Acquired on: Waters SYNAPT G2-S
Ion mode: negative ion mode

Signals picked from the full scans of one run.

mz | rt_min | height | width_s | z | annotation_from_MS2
180.912 | 0.63 | 3.0e3 | 29 | - |
308.098 | 0.71 | 3.6e3 | 24 | - |
216.910 | 0.77 | 4.7e4 | 20 | - |
254.981 | 0.77 | 1.6e4 | 17 | - |
358.843 | 0.77 | 6.1e3 | 17 | - |
232.883 | 0.77 | 5.5e3 | 17 | - |
119.035 | 0.77 | 3.5e3 | 12 | - |
101.024 | 0.77 | 1.7e3 | 17 | - |
191.020 | 0.85 | 1.1e6 | 24 | 1 | Citric acid, C6H8O7 [M-H]-
111.009 | 0.85 | 5.0e5 | 20 | 1 |
167.021 | 0.85 | 2.4e5 | 13 | 1 |
129.019 | 0.85 | 4.9e4 | 17 | 1 |
130.998 | 0.85 | 7.7e3 | 24 | - |
268.996 | 0.85 | 3.7e3 | 13 | - |
175.024 | 0.85 | 3.4e3 | 17 | - |
336.860 | 0.91 | 9.0e3 | 20 | - |
249.007 | 0.91 | 4.6e3 | 20 | - |
194.927 | 0.91 | 4.6e3 | 17 | - |
218.905 | 0.91 | 3.8e3 | 20 | - |
243.062 | 0.91 | 2.7e3 | 17 | - |
180.052 | 0.91 | 2.4e3 | 12 | - |
405.028 | 0.99 | 7.0e4 | 12 | 1 |
310.969 | 0.99 | 2.8e4 | 15 | 1 |
435.958 | 0.99 | 1.5e4 | 15 | - |
430.919 | 0.99 | 7.2e3 | 12 | - |
524.978 | 0.99 | 6.6e3 | 12 | - |
363.880 | 0.99 | 3.8e3 | 12 | - |
540.951 | 0.99 | 3.4e3 | 12 | - |
452.900 | 0.99 | 3.1e3 | 25 | - |
341.899 | 0.99 | 3.1e3 | 15 | - |
348.925 | 0.99 | 2.5e3 | 25 | - |
331.947 | 0.99 | 1.7e3 | 15 | - |
468.874 | 0.99 | 1.7e3 | 20 | - |
427.010 | 1.05 | 1.4e4 | 20 | - |
332.951 | 1.05 | 1.4e4 | 20 | - |
188.002 | 1.05 | 7.5e3 | 17 | - |
205.035 | 1.05 | 5.9e3 | 17 | - |
442.984 | 1.05 | 4.3e3 | 12 | - |
448.992 | 1.05 | 3.6e3 | 17 | - |
387.018 | 1.11 | 6.3e3 | 12 | - |
383.119 | 1.11 | 5.9e3 | 20 | - |
128.035 | 1.11 | 4.5e3 | 15 | - |
188.056 | 1.11 | 2.6e3 | 12 | - |
343.029 | 1.11 | 2.4e3 | 15 | - |
248.969 | 1.11 | 2.1e3 | 15 | - |
283.068 | 1.11 | 1.9e3 | 17 | - |
222.992 | 1.19 | 9.3e4 | 17 | 1 |
319.067 | 1.19 | 2.2e4 | 17 | 1 |
189.040 | 1.19 | 1.6e4 | 13 | - |
215.104 | 1.19 | 1.3e4 | 13 | - |
302.051 | 1.19 | 8.7e3 | 17 | - |
240.051 | 1.19 | 7.8e3 | 17 | - |
342.044 | 1.19 | 7.3e3 | 17 | - |
180.066 | 1.19 | 4.3e3 | 17 | - |
285.061 | 1.19 | 2.8e3 | 29 | - |
440.012 | 1.19 | 2.6e3 | 17 | - |
173.093 | 1.19 | 2.5e3 | 20 | - |
379.160 | 1.19 | 1.7e3 | 17 | - |
143.035 | 1.19 | 1.7e3 | 17 | - |
260.023 | 1.25 | 1.2e5 | 17 | - | C9H10NO6S-
282.005 | 1.25 | 3.0e4 | 17 | - | C9H9NNaO6S-
192.981 | 1.25 | 2.8e4 | 21 | - |
225.063 | 1.25 | 1.8e4 | 17 | 1 |
197.068 | 1.25 | 1.5e4 | 17 | 1 |
263.023 | 1.25 | 1.2e4 | 17 | - | C9H11O7S-
214.018 | 1.25 | 1.0e4 | 17 | - |
147.030 | 1.25 | 8.1e3 | 17 | 1 |
117.019 | 1.25 | 6.7e3 | 17 | - |
379.972 | 1.25 | 4.9e3 | 17 | - |
190.965 | 1.25 | 4.5e3 | 17 | - |
161.045 | 1.25 | 4.0e3 | 32 | - |
279.072 | 1.25 | 3.3e3 | 13 | - |
287.040 | 1.25 | 2.3e3 | 17 | - |
301.054 | 1.25 | 2.2e3 | 17 | - |
236.969 | 1.25 | 2.2e3 | 17 | - |
257.077 | 1.25 | 1.8e3 | 20 | - |
154.062 | 1.25 | 1.5e3 | 17 | - |
205.035 | 1.33 | 6.6e3 | 13 | - | C7H9O7-
265.093 | 1.33 | 2.1e3 | 40 | - |
187.109 | 1.33 | 2.0e3 | 13 | - |
188.986 | 1.38 | 1.1e4 | 13 | - | C6H5O5S-
232.028 | 1.38 | 8.3e3 | 20 | 1 | C8H10NO5S-
328.045 | 1.38 | 5.7e3 | 17 | 1 |
289.056 | 1.38 | 3.2e3 | 17 | - |
125.024 | 1.38 | 3.1e3 | 32 | - |
258.044 | 1.38 | 2.5e3 | 13 | - |
216.033 | 1.38 | 2.3e3 | 13 | - |
280.028 | 1.38 | 1.7e3 | 20 | - |
171.027 | 1.38 | 1.6e3 | 28 | - |
188.002 | 1.46 | 2.0e4 | 15 | - |
324.072 | 1.46 | 1.8e4 | 15 | 1 |
229.069 | 1.46 | 5.3e3 | 15 | - |
103.040 | 1.46 | 3.6e3 | 20 | - |
202.018 | 1.46 | 2.3e3 | 20 | - |
108.045 | 1.46 | 2.0e3 | 15 | - |
259.999 | 1.46 | 1.6e3 | 15 | - |
182.045 | 1.52 | 2.4e4 | 23 | - |
180.053 | 1.52 | 1.8e4 | 17 | - |
138.056 | 1.52 | 1.2e4 | 25 | 1 |
204.981 | 1.52 | 9.7e3 | 40 | 1 |
144.067 | 1.52 | 8.6e3 | 20 | - |
142.051 | 1.52 | 8.4e3 | 17 | - |
133.050 | 1.52 | 3.2e3 | 17 | - |
259.080 | 1.52 | 2.1e3 | 20 | - |
160.061 | 1.52 | 1.8e3 | 23 | - |
319.067 | 1.58 | 3.7e4 | 15 | 1 |
215.104 | 1.58 | 2.0e4 | 15 | 1 |
230.049 | 1.58 | 1.3e4 | 12 | - |
163.061 | 1.58 | 4.3e3 | 12 | - |
341.049 | 1.58 | 4.1e3 | 15 | - |
173.093 | 1.58 | 2.8e3 | 15 | - |
202.072 | 1.58 | 2.6e3 | 32 | - |
194.049 | 1.58 | 2.6e3 | 15 | - |
439.018 | 1.58 | 2.1e3 | 12 | - |
300.986 | 1.58 | 2.0e3 | 20 | - |
143.035 | 1.58 | 1.8e3 | 20 | - |
181.037 | 1.66 | 1.1e5 | 25 | - |
383.119 | 1.66 | 3.1e4 | 12 | 1 |
138.031 | 1.66 | 5.9e3 | 28 | - |
187.109 | 1.66 | 3.9e3 | 20 | - |
205.035 | 1.66 | 3.7e3 | 17 | - |
363.082 | 1.66 | 2.9e3 | 20 | - |
213.088 | 1.66 | 2.8e3 | 17 | - |
385.062 | 1.66 | 2.7e3 | 25 | - |
305.054 | 1.66 | 1.8e3 | 17 | - |
218.997 | 1.72 | 5.5e4 | 24 | 1 |
264.055 | 1.72 | 1.9e4 | 12 | - | C9H14NO6S-
263.023 | 1.72 | 1.0e4 | 12 | 1 |
220.976 | 1.72 | 1.0e4 | 12 | - |
379.161 | 1.72 | 7.1e3 | 24 | - |
286.037 | 1.72 | 5.2e3 | 37 | - |
246.044 | 1.72 | 2.8e3 | 33 | - |
289.056 | 1.72 | 2.5e3 | 29 | - |
227.997 | 1.80 | 6.0e5 | 13 | 1 | C8H6NO5S-
165.042 | 1.80 | 4.8e4 | 12 | - |
291.018 | 1.80 | 4.0e3 | 24 | - |
232.976 | 1.86 | 2.1e4 | 12 | - |
329.087 | 1.86 | 1.4e4 | 16 | - |
301.056 | 1.86 | 1.2e4 | 17 | - |
245.114 | 1.86 | 7.6e3 | 17 | - |
173.082 | 1.86 | 6.8e3 | 32 | - |
162.023 | 1.86 | 5.8e3 | 29 | - |
315.072 | 1.86 | 5.1e3 | 29 | - |
366.082 | 1.86 | 5.0e3 | 12 | - |
128.035 | 1.86 | 4.9e3 | 25 | - |
377.108 | 1.86 | 3.7e3 | 17 | - |
445.098 | 1.86 | 3.0e3 | 17 | - |
246.008 | 1.86 | 2.9e3 | 29 | - |
232.083 | 1.86 | 2.2e3 | 17 | - |
375.093 | 1.86 | 2.1e3 | 20 | - |
293.088 | 1.86 | 1.6e3 | 37 | - |
278.070 | 1.94 | 2.1e5 | 20 | - | C10H16NO6S-
393.103 | 1.94 | 7.7e4 | 24 | - |
377.145 | 1.94 | 7.1e4 | 29 | - |
137.024 | 1.94 | 2.3e4 | 16 | - |
357.082 | 1.94 | 2.1e4 | 12 | 1 |
274.002 | 1.94 | 1.3e4 | 16 | - |
230.013 | 1.94 | 1.1e4 | 29 | - |
113.024 | 1.94 | 1.1e4 | 70 | - |
277.002 | 1.94 | 6.8e3 | 20 | - |
153.019 | 1.94 | 6.6e3 | 16 | - |
249.007 | 1.94 | 6.4e3 | 12 | - |
124.041 | 1.94 | 5.6e3 | 12 | - |
387.092 | 1.94 | 2.8e3 | 24 | - |
189.077 | 1.94 | 2.5e3 | 25 | - |
399.093 | 1.94 | 2.4e3 | 41 | - |
231.088 | 1.94 | 2.4e3 | 21 | - |
391.123 | 1.94 | 2.0e3 | 25 | - |
324.072 | 2.00 | 3.0e5 | 12 | - | C14H14NO8-
246.992 | 2.00 | 1.5e5 | 17 | - | C8H7O7S-
167.035 | 2.00 | 3.8e4 | 25 | - |
233.012 | 2.00 | 3.2e4 | 17 | - |
343.067 | 2.00 | 2.5e4 | 21 | - |
339.066 | 2.00 | 2.3e4 | 29 | - |
303.072 | 2.00 | 2.0e4 | 12 | - |
175.025 | 2.00 | 1.5e4 | 66 | - |
160.040 | 2.00 | 1.4e4 | 17 | - |
193.035 | 2.00 | 1.1e4 | 17 | - |
145.062 | 2.00 | 7.3e3 | 21 | - |
343.103 | 2.00 | 6.2e3 | 21 | - |
147.066 | 2.00 | 6.1e3 | 24 | - |
292.085 | 2.00 | 4.4e3 | 25 | - |
208.064 | 2.00 | 3.9e3 | 16 | - |
277.039 | 2.00 | 3.9e3 | 29 | - |
401.108 | 2.00 | 3.6e3 | 17 | - |
354.084 | 2.00 | 2.5e3 | 21 | - |
389.109 | 2.00 | 2.5e3 | 29 | - |
415.086 | 2.00 | 2.0e3 | 29 | - |
375.129 | 2.06 | 6.5e5 | 16 | 1 | C16H23O10-
204.981 | 2.06 | 2.8e5 | 12 | - |
194.046 | 2.06 | 2.3e5 | 21 | 1 |
361.150 | 2.06 | 1.8e5 | 25 | 1 |
150.056 | 2.06 | 7.4e4 | 16 | - |
224.056 | 2.06 | 5.9e4 | 29 | - |
125.024 | 2.06 | 3.1e4 | 12 | - |
250.072 | 2.06 | 2.0e4 | 24 | - |
230.997 | 2.06 | 1.9e4 | 21 | - |
227.104 | 2.06 | 1.9e4 | 17 | - |
284.125 | 2.06 | 1.8e4 | 16 | - |
111.009 | 2.06 | 1.5e4 | 16 | - |
100.004 | 2.06 | 1.5e4 | 24 | - |
258.992 | 2.06 | 1.3e4 | 25 | - |
341.086 | 2.06 | 1.3e4 | 21 | - |
383.098 | 2.06 | 1.1e4 | 12 | - |
267.097 | 2.06 | 1.0e4 | 21 | - |
413.109 | 2.06 | 8.6e3 | 16 | - |
415.124 | 2.06 | 6.3e3 | 16 | - |
419.191 | 2.06 | 5.9e3 | 16 | - |
398.113 | 2.06 | 5.2e3 | 25 | - |
327.071 | 2.06 | 5.1e3 | 29 | - |
123.045 | 2.06 | 4.8e3 | 21 | - |
180.066 | 2.06 | 4.1e3 | 16 | - |
123.009 | 2.06 | 3.9e3 | 37 | - |
157.051 | 2.06 | 3.8e3 | 16 | - |
165.019 | 2.06 | 3.3e3 | 16 | - |
234.992 | 2.06 | 3.3e3 | 17 | - |
145.050 | 2.06 | 2.6e3 | 29 | - |
429.103 | 2.06 | 2.5e3 | 24 | - |
393.138 | 2.06 | 2.3e3 | 24 | - |
417.139 | 2.06 | 1.6e3 | 37 | - |
188.986 | 2.14 | 1.2e6 | 25 | - | C6H5O5S-
109.029 | 2.14 | 1.7e5 | 21 | - |
305.033 | 2.14 | 5.4e4 | 17 | - |
371.098 | 2.14 | 4.6e4 | 17 | 1 |
303.018 | 2.14 | 3.7e4 | 17 | - |
211.061 | 2.14 | 2.8e4 | 17 | - |
121.029 | 2.14 | 2.1e4 | 21 | - |
151.040 | 2.14 | 1.9e4 | 17 | - |
181.050 | 2.14 | 1.6e4 | 24 | 1 |
137.061 | 2.14 | 1.4e4 | 17 | - |
363.165 | 2.14 | 1.1e4 | 33 | 1 |
393.079 | 2.14 | 9.8e3 | 17 | - |
261.044 | 2.14 | 7.5e3 | 17 | - |
149.061 | 2.14 | 5.6e3 | 13 | - |
217.018 | 2.14 | 5.5e3 | 17 | - |
144.045 | 2.14 | 5.2e3 | 25 | - |
306.102 | 2.14 | 4.6e3 | 25 | - |
401.145 | 2.14 | 4.4e3 | 21 | 1 |
108.021 | 2.14 | 4.1e3 | 33 | - |
543.134 | 2.14 | 3.8e3 | 21 | - |
387.129 | 2.14 | 3.5e3 | 17 | - |
225.076 | 2.14 | 3.1e3 | 33 | - |
261.007 | 2.20 | 2.5e5 | 21 | 1 |
273.007 | 2.20 | 1.7e5 | 17 | - |
193.051 | 2.20 | 4.1e4 | 21 | - |
247.028 | 2.20 | 2.7e4 | 25 | - |
242.996 | 2.20 | 1.6e4 | 12 | - |
179.034 | 2.20 | 9.1e3 | 17 | - |
304.086 | 2.20 | 8.2e3 | 17 | - |
287.023 | 2.20 | 8.0e3 | 17 | - |
163.040 | 2.20 | 7.1e3 | 17 | - |
213.076 | 2.20 | 7.0e3 | 22 | - |
252.087 | 2.20 | 6.4e3 | 29 | - |
134.037 | 2.20 | 5.5e3 | 22 | - |
307.122 | 2.20 | 4.5e3 | 25 | - |
215.092 | 2.20 | 4.1e3 | 17 | - |
417.176 | 2.20 | 4.1e3 | 24 | - |
399.128 | 2.20 | 4.0e3 | 24 | 1 |
293.124 | 2.20 | 3.8e3 | 25 | - |
347.117 | 2.20 | 3.5e3 | 12 | - |
445.207 | 2.20 | 3.5e3 | 66 | 1 |
153.055 | 2.20 | 3.5e3 | 41 | - |
119.052 | 2.20 | 2.5e3 | 20 | - |
333.118 | 2.20 | 2.2e3 | 24 | - |
302.070 | 2.20 | 1.7e3 | 17 | - |
381.082 | 2.20 | 1.6e3 | 37 | - |
203.002 | 2.28 | 5.8e4 | 17 | - | C7H7O5S-
357.119 | 2.28 | 3.5e4 | 17 | 1 |
245.012 | 2.28 | 3.5e4 | 17 | - |
369.082 | 2.28 | 2.8e4 | 17 | - |
415.160 | 2.28 | 2.2e4 | 25 | - |
369.028 | 2.28 | 2.0e4 | 20 | - |
261.088 | 2.28 | 9.7e3 | 21 | - |
153.019 | 2.28 | 7.5e3 | 24 | - |
160.040 | 2.28 | 6.4e3 | 20 | - |
429.137 | 2.28 | 5.6e3 | 20 | - |
409.153 | 2.28 | 5.3e3 | 17 | - |
425.107 | 2.28 | 4.9e3 | 20 | - |
385.113 | 2.28 | 4.9e3 | 17 | - |
355.103 | 2.28 | 4.4e3 | 22 | - |
181.087 | 2.28 | 3.0e3 | 25 | - |
285.135 | 2.28 | 1.6e3 | 29 | - |
261.135 | 2.28 | 1.6e3 | 25 | - |
212.003 | 2.34 | 6.1e6 | 17 | - | C8H6NO4S-
275.023 | 2.34 | 2.7e5 | 17 | - |
218.997 | 2.34 | 1.4e5 | 13 | - | C7H7O6S-
195.066 | 2.34 | 7.1e3 | 25 | - |
161.024 | 2.34 | 6.5e3 | 17 | - |
135.045 | 2.34 | 3.7e3 | 37 | - |
179.054 | 2.42 | 2.2e5 | 20 | - |
263.103 | 2.42 | 2.1e5 | 12 | - |
145.062 | 2.42 | 5.3e4 | 12 | - |
383.043 | 2.42 | 4.9e4 | 16 | - |
250.072 | 2.42 | 2.9e4 | 25 | - |
242.013 | 2.42 | 1.4e4 | 24 | - |
289.038 | 2.42 | 1.3e4 | 12 | - |
217.108 | 2.42 | 8.1e3 | 16 | - |
361.113 | 2.42 | 6.9e3 | 24 | - |
162.056 | 2.42 | 6.3e3 | 29 | - |
206.082 | 2.42 | 5.9e3 | 37 | - |
127.051 | 2.42 | 5.8e3 | 17 | - |
405.212 | 2.42 | 5.0e3 | 20 | 1 |
403.160 | 2.42 | 4.5e3 | 37 | 1 |
305.106 | 2.42 | 4.1e3 | 25 | - |
412.105 | 2.42 | 3.5e3 | 29 | - |
287.023 | 2.48 | 1.6e6 | 12 | 1 | C11H11O7S-
373.113 | 2.48 | 8.5e4 | 12 | - |
207.066 | 2.48 | 8.3e4 | 25 | - | C11H11O4-
241.119 | 2.48 | 4.5e4 | 17 | 1 |
395.095 | 2.48 | 1.8e4 | 16 | - |
401.181 | 2.48 | 1.6e4 | 29 | 1 |
258.992 | 2.48 | 8.9e3 | 29 | - |
239.092 | 2.48 | 6.0e3 | 12 | - |
335.134 | 2.48 | 5.7e3 | 20 | - |
371.133 | 2.48 | 5.6e3 | 12 | - |
197.081 | 2.48 | 5.4e3 | 20 | - |
443.191 | 2.48 | 3.4e3 | 42 | - |
442.159 | 2.48 | 3.0e3 | 16 | - |
153.092 | 2.48 | 2.9e3 | 20 | - |
219.064 | 2.48 | 1.9e3 | 20 | - |
230.013 | 2.54 | 5.0e4 | 32 | - |
261.043 | 2.54 | 1.4e4 | 20 | - |
259.119 | 2.54 | 1.0e4 | 16 | - |
415.032 | 2.54 | 7.2e3 | 16 | - |
281.101 | 2.54 | 2.9e3 | 24 | - |
193.035 | 2.62 | 3.1e4 | 17 | - |
259.028 | 2.62 | 1.6e4 | 20 | - |
367.103 | 2.62 | 1.2e4 | 24 | - |
299.077 | 2.62 | 1.0e4 | 25 | - |
403.197 | 2.62 | 7.8e3 | 17 | - |
368.081 | 2.62 | 7.3e3 | 17 | - |
257.012 | 2.62 | 7.2e3 | 20 | - |
215.092 | 2.62 | 4.1e3 | 17 | - |
199.097 | 2.62 | 3.4e3 | 29 | - |
177.055 | 2.62 | 3.4e3 | 29 | - |
468.187 | 2.62 | 3.3e3 | 29 | - |
455.154 | 2.62 | 2.6e3 | 20 | - |
131.036 | 2.62 | 2.1e3 | 29 | - |
439.124 | 2.62 | 2.1e3 | 37 | - |
288.124 | 2.62 | 1.8e3 | 20 | - |
237.075 | 2.62 | 1.6e3 | 41 | - |
381.116 | 2.62 | 1.6e3 | 20 | - |
201.113 | 2.68 | 3.8e4 | 17 | - |
387.165 | 2.68 | 3.5e4 | 17 | - |
245.049 | 2.68 | 3.1e4 | 20 | - | C10H13O5S-
359.134 | 2.68 | 1.8e4 | 41 | 1 |
343.139 | 2.68 | 1.3e4 | 17 | 1 |
193.048 | 2.68 | 8.5e3 | 22 | - |
130.087 | 2.68 | 7.9e3 | 24 | - |
347.134 | 2.68 | 6.9e3 | 17 | - |
269.100 | 2.68 | 4.6e3 | 20 | - |
369.118 | 2.68 | 3.0e3 | 24 | - |
416.167 | 2.68 | 2.5e3 | 17 | - |
405.175 | 2.68 | 1.8e3 | 41 | - |
335.153 | 2.68 | 1.8e3 | 44 | - |
411.126 | 2.68 | 1.7e3 | 17 | - |
225.113 | 2.68 | 1.6e3 | 42 | - |
203.001 | 2.76 | 3.8e5 | 13 | - | C7H7O5S-
350.087 | 2.76 | 6.0e4 | 17 | - |
345.155 | 2.76 | 4.2e4 | 17 | 1 |
123.045 | 2.76 | 4.2e4 | 25 | - |
217.108 | 2.76 | 2.1e4 | 29 | - |
239.090 | 2.76 | 7.9e3 | 12 | - |
349.149 | 2.76 | 7.7e3 | 20 | - |
421.171 | 2.76 | 3.6e3 | 17 | - |
413.142 | 2.76 | 3.5e3 | 12 | - |
205.048 | 2.76 | 2.5e3 | 17 | - |
387.128 | 2.76 | 1.9e3 | 24 | - |
372.111 | 2.82 | 1.1e5 | 13 | - |
427.197 | 2.82 | 6.8e4 | 17 | 1 |
341.124 | 2.82 | 1.7e4 | 17 | 1 |
325.092 | 2.82 | 1.7e4 | 29 | - |
399.166 | 2.82 | 1.5e4 | 17 | 1 |
243.124 | 2.82 | 1.1e4 | 20 | - |
363.129 | 2.82 | 9.1e3 | 20 | - |
495.184 | 2.82 | 5.6e3 | 33 | 1 |
333.120 | 2.82 | 5.5e3 | 17 | - |
385.111 | 2.82 | 3.3e3 | 20 | - |
265.106 | 2.82 | 3.2e3 | 20 | - |
431.191 | 2.82 | 2.9e3 | 29 | - |
409.112 | 2.82 | 2.6e3 | 33 | - |
467.153 | 2.82 | 2.2e3 | 20 | - |
241.108 | 2.82 | 1.8e3 | 49 | - |
187.008 | 2.90 | 5.4e6 | 12 | - |
107.050 | 2.90 | 4.1e5 | 12 | - |
173.082 | 2.90 | 6.8e3 | 25 | - |
266.104 | 2.90 | 1.7e3 | 29 | - |
273.007 | 2.96 | 3.1e4 | 12 | - | C10H9O7S-
217.018 | 2.96 | 2.1e4 | 37 | - | C8H9O5S-
195.066 | 2.96 | 1.7e4 | 12 | - |
333.137 | 2.96 | 3.7e3 | 45 | - |
225.077 | 2.96 | 3.6e3 | 20 | - |
397.150 | 2.96 | 2.6e3 | 20 | - |
254.995 | 2.96 | 1.9e3 | 12 | - |
203.002 | 3.02 | 7.8e4 | 12 | - |
373.114 | 3.02 | 2.3e4 | 12 | - |
395.096 | 3.02 | 1.0e4 | 20 | - |
123.045 | 3.02 | 1.0e4 | 15 | - |
489.140 | 3.02 | 8.6e3 | 17 | 1 |
227.129 | 3.02 | 2.6e3 | 29 | - |
